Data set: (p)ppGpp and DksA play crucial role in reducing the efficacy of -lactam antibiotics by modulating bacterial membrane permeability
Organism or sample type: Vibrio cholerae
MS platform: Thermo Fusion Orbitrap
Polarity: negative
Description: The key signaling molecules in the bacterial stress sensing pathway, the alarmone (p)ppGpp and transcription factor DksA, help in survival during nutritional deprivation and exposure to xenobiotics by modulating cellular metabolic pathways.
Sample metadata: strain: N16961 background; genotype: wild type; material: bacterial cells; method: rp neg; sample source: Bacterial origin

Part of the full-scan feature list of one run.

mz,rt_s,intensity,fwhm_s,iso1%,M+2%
186.9340,799,5.9e3,12,-,-
92.0097,799,2.3e3,22,-,-
102.0195,801,2.5e4,76,-,-
196.9438,801,1.2e4,29,-,-
85.0293,801,3.3e3,11,-,-
443.8313,801,3.3e3,18,-,-
511.8529,801,2.9e3,11,-,-
232.9447,803,2.8e3,7,-,-
208.9414,803,2.7e3,14,-,-
596.6670,803,2.7e3,12,-,-
248.9223,803,2.6e3,9,-,-
215.1289,803,2.4e3,7,-,-
266.9520,805,4.2e3,18,-,-
292.9584,805,2.9e3,14,-,-
112.9713,805,2.9e3,21,-,-
113.0002,805,2.8e3,14,-,-
94.0110,805,2.6e3,20,-,-
283.9134,805,2.3e3,11,-,-
117.0191,807,3.2e4,12,-,-
245.9505,807,4.7e3,41,-,-
361.8725,807,4.0e3,20,-,-
106.9928,807,4.0e3,73,-,-
242.8876,807,3.8e3,18,-,-
488.8283,807,3.2e3,12,-,-
437.8484,807,2.8e3,11,-,-
208.9364,808,5.8e3,23,-,-
459.8756,808,3.2e3,28,-,-
140.0351,808,3.2e3,14,-,-
174.8288,808,3.2e3,12,-,-
127.0025,808,3.2e3,20,-,-
141.0192,808,3.1e3,21,-,-
436.8773,808,3.1e3,18,-,-
152.9253,808,2.4e3,19,-,-
507.8760,810,3.9e3,32,-,-
156.0301,810,3.0e3,27,-,-
212.9292,812,3.3e3,14,-,-
340.8995,812,3.2e3,19,-,-
164.0352,812,3.0e3,12,-,-
403.5560,814,4.2e3,16,-,-
236.9365,814,3.9e3,23,-,-
666.8421,814,2.2e3,12,-,-
91.0148,815,9.7e3,12,-,-
377.0055,815,3.5e3,18,-,-
116.9206,817,3.4e3,18,-,-
143.1076,817,2.4e3,11,-,-
170.9460,819,3.1e3,16,-,-
102.0195,821,2.6e4,21,-,-
229.9373,821,3.6e3,16,-,-
237.9076,821,2.8e3,21,-,-
195.8551,823,3.5e3,14,-,-
151.0399,823,3.5e3,25,-,-
123.0198,824,3.0e3,18,-,-
253.8269,826,3.7e3,28,-,-
131.0348,828,1.5e4,91,-,-
146.0457,828,3.5e3,39,-,-
243.9470,831,2.7e3,12,-,-
